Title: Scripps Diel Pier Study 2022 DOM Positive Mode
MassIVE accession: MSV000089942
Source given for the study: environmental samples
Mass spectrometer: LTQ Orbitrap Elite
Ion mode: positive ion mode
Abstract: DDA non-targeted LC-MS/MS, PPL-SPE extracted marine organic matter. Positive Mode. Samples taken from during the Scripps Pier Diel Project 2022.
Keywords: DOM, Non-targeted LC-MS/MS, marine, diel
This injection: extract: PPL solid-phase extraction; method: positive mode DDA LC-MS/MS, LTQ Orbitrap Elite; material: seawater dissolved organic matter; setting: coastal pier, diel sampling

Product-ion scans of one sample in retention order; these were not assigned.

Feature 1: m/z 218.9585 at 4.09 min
mzs = [177.0909, 190.1225, 200.9486, 203.0849, 204.0947, 209.0390];
intensities = [0.524, 0.772, 1.000, 0.553, 0.617, 0.849];

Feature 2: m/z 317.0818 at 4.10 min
mzs = [180.7799, 214.8417, 243.1148, 257.0912, 257.1292, 271.1087, 285.0866, 285.1235, 289.1203, 289.1547, 299.1033, 299.1384, 302.0410];
intensities = [0.188, 0.187, 0.199, 0.249, 0.472, 0.379, 0.362, 1.000, 0.595, 0.485, 0.539, 0.439, 0.825];

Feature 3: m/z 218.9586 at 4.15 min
mzs = [159.0802, 159.1159, 173.0955, 190.0866, 190.1227, 203.0846, 209.0385, 217.0999];
intensities = [0.718, 0.700, 0.962, 0.828, 0.715, 0.771, 1.000, 0.557];

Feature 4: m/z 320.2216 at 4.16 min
mzs = [260.2028, 278.2119, 287.1400, 288.1211, 302.2124, 320.2239];
intensities = [0.006, 0.005, 0.005, 0.010, 0.008, 1.000];

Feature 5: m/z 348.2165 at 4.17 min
mzs = [347.2017, 347.2400, 348.0946, 348.1423, 348.1811, 348.2172, 348.2526];
intensities = [0.024, 0.015, 0.052, 0.065, 0.213, 1.000, 0.115];

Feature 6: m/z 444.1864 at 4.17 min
mzs = [53.9503, 53.9716, 86.1120, 208.0240, 255.1145, 265.9285, 273.1151, 372.0464, 382.1790, 405.2099, 412.1532, 426.2041];
intensities = [0.327, 0.358, 0.307, 0.308, 0.389, 0.294, 0.316, 0.299, 0.538, 0.361, 0.895, 1.000];

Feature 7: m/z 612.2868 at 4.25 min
mzs = [86.9535, 127.1208, 130.9807, 134.9031, 138.1192, 158.0828, 169.0953, 195.2267, 276.9669, 311.1342, 355.7479, 480.2710, 538.2438, 594.1995, 594.2554];
intensities = [0.350, 0.332, 0.334, 0.380, 0.340, 0.341, 0.340, 0.377, 0.390, 0.417, 0.397, 1.000, 0.367, 0.442, 0.354];

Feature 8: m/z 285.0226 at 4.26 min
mzs = [68.0493, 108.0440, 130.0165, 156.0111, 174.0217, 203.9382, 225.0919, 225.1599, 229.0839, 239.1057, 239.1412, 257.0937, 257.1190, 268.1034];
intensities = [0.025, 0.099, 0.045, 1.000, 0.026, 0.021, 0.023, 0.023, 0.020, 0.024, 0.027, 0.039, 0.027, 0.038];

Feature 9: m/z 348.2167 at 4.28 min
mzs = [316.1898, 348.2168];
intensities = [0.031, 1.000];

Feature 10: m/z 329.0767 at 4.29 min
mzs = [297.1236, 301.1173, 301.1512, 329.0748];
intensities = [0.006, 0.007, 0.006, 1.000];

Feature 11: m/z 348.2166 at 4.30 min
mzs = [316.1896, 348.2173];
intensities = [0.032, 1.000];

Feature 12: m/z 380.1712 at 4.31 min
mzs = [71.0524, 87.0601, 104.9179, 293.1143, 301.0697, 304.1589, 307.1310, 317.1204, 321.1476, 324.2886, 335.1429, 347.2144, 347.2556, 349.1407, 349.1769, 363.0999, 363.1541, 363.1928];
intensities = [0.134, 0.097, 0.101, 0.129, 1.000, 0.113, 0.179, 0.334, 0.174, 0.118, 0.201, 0.129, 0.130, 0.405, 0.634, 0.117, 0.117, 0.200];
